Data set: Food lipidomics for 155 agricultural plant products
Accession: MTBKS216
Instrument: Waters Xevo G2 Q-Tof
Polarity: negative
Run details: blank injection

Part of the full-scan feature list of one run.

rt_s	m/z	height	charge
544	119.945	1.5e2	-
545	191.020	1.0e2	-
545	494.106	1.4e2	-
545	245.897	1.5e2	-
545	107.025	3.0e2	-
545	243.901	2.8e2	-
545	300.206	1.9e2	-
546	182.839	2.5e2	-
546	106.043	2.7e2	-
546	136.052	1.3e2	-
546	129.019	1.3e2	-
546	191.860	1.0e2	-
547	243.898	1.4e2	-
547	124.053	6.7e1	-
547	134.037	2.0e2	-
548	123.058	2.4e2	-
548	157.935	1.2e2	-
548	111.018	5.1e1	-
548	221.844	3.5e2	-
548	695.454	1.8e2	-
549	197.813	3.7e2	-
549	119.948	1.4e2	-
549	195.813	3.2e2	-
549	158.978	3.2e2	-
549	162.841	1.6e2	-
549	123.051	2.7e2	-
549	179.859	8.3e1	-
550	219.842	3.6e2	-
550	190.892	1.7e2	-
550	139.008	1.6e2	-
550	322.716	3.6e2	-
551	216.878	1.1e2	-
551	119.944	4.0e2	-
551	324.725	3.2e2	-
551	144.885	2.8e2	-
551	320.718	3.6e2	-
551	119.024	1.4e2	-
552	148.053	1.1e2	-
552	300.211	1.9e2	-
552	255.820	1.5e2	-
552	111.008	7.7e1	-
553	248.919	1.2e2	-
553	320.722	2.9e2	-
553	123.059	9.5e1	-
554	324.721	1.3e2	-
554	130.041	1.4e2	-
554	160.842	1.1e2	-
554	199.803	2.8e2	-
554	129.018	9.8e1	-
555	157.050	1.0e2	-
555	219.845	3.5e2	-
555	138.025	1.0e2	-
555	204.928	1.5e2	-
555	160.892	1.3e2	-
555	181.940	9.9e1	-
556	123.053	2.6e2	-
556	324.711	2.2e2	-
556	139.009	1.8e2	-
556	142.886	3.1e2	-
556	125.034	1.1e2	-
556	144.882	3.0e2	-
557	197.808	3.6e2	-
558	100.933	3.1e2	-
558	148.051	2.6e2	-
558	318.723	1.5e2	-
558	221.844	2.3e2	-
558	257.815	1.3e2	-
559	187.947	2.0e2	-
559	286.758	2.5e2	-
559	136.052	1.2e2	-
559	182.842	9.4e1	-
559	193.853	1.3e2	-
560	106.039	1.7e2	-
560	142.882	2.5e2	-
560	123.061	1.4e2	-
561	158.977	3.3e2	-
561	485.290	3.0e2	-
561	299.874	6.9e1	-
561	320.725	3.3e2	-
562	243.896	1.9e2	-
562	119.947	1.6e2	-
562	138.022	1.2e2	-
562	189.864	1.2e2	-
562	148.053	8.6e1	-
562	322.722	2.1e2	-
563	134.037	1.6e2	-
563	288.759	1.1e2	-
563	144.883	3.4e2	-
563	158.974	3.0e2	-
563	320.716	3.9e2	-
563	162.841	1.3e2	-
563	139.008	1.0e2	-
565	187.944	1.7e2	-
565	128.038	5.9e1	-
565	133.040	1.4e2	-
565	136.053	1.1e2	-
566	144.881	3.4e2	-
566	320.720	3.4e2	-
566	344.191	1.0e2	-
566	119.947	2.8e2	-
566	197.805	2.8e2	-
566	162.890	1.5e2	-
567	195.812	3.7e2	-
567	318.716	1.4e2	-
567	286.752	1.5e2	-
568	485.286	1.3e2	-
568	142.042	9.4e1	-
568	121.035	2.4e2	-
568	162.845	9.4e1	-
568	261.893	2.0e2	-
568	322.720	3.0e2	-
568	142.886	2.3e2	-
568	430.627	1.3e2	-
569	135.019	5.6e1	-
569	100.934	2.9e2	-
569	130.043	1.4e2	-
569	106.041	1.3e2	-
569	157.933	1.6e2	-
569	149.040	1.1e2	-
570	257.824	9.7e1	-
571	159.887	7.8e1	-
571	226.902	5.7e1	-
571	100.929	2.6e2	-
571	243.900	2.2e2	-
571	139.009	1.9e2	-
572	197.809	3.9e2	-
572	300.207	2.0e2	-
572	255.820	1.8e2	-
572	485.283	1.2e2	-
572	324.715	3.2e2	-
572	110.043	1.3e2	-
573	344.189	9.3e1	-
573	182.834	1.1e2	-
573	100.932	3.6e2	-
573	144.888	1.8e2	-
573	257.813	1.8e2	-
573	148.048	1.0e2	-
574	142.879	2.9e2	-
574	134.037	2.7e2	-
574	320.224	1.3e2	-
574	106.043	9.5e1	-
574	107.022	2.7e2	-
574	245.890	1.5e2	-
574	138.017	3.4e2	-
574	169.881	2.0e2	-
575	157.931	7.8e1	-
575	133.039	9.3e1	-
575	123.052	1.3e2	-
575	219.847	3.5e2	-
575	320.713	3.3e2	-
575	134.032	1.1e2	-
575	146.035	7.0e1	-
576	199.800	3.3e2	-
576	122.038	1.2e2	-
576	288.753	9.1e1	-
576	128.033	6.1e1	-
577	300.208	3.6e2	-
577	286.752	3.1e2	-
577	221.844	2.0e2	-
577	187.860	1.1e2	-
577	100.929	1.6e2	-
578	182.835	1.2e2	-
578	158.975	2.8e2	-
578	322.715	3.1e2	-
578	261.895	1.9e2	-
579	318.716	1.3e2	-
579	319.226	1.3e2	-
579	160.844	8.4e1	-
579	265.146	1.1e2	-
580	257.828	1.5e2	-
580	136.052	1.5e2	-
580	164.893	1.3e2	-
580	146.880	1.2e2	-
581	123.057	1.8e2	-
581	162.892	1.6e2	-
581	199.805	2.8e2	-
581	187.936	2.6e2	-
582	106.037	9.8e1	-
582	142.875	5.3e1	-
582	320.719	3.3e2	-
582	109.038	3.6e2	-
583	187.941	3.2e2	-
583	243.901	2.2e2	-
583	124.050	1.6e2	-
583	131.033	1.5e2	-
583	144.885	3.5e2	-
583	428.627	1.3e2	-
583	199.800	3.1e2	-
584	130.038	3.3e2	-
584	322.718	2.8e2	-
584	182.836	2.0e2	-
584	432.624	1.3e2	-
584	121.039	1.3e2	-
584	261.891	1.2e2	-
585	100.933	3.4e2	-
585	158.973	3.3e2	-
585	288.759	7.5e1	-
585	485.274	1.2e2	-
585	243.903	2.8e2	-
585	106.039	1.8e2	-
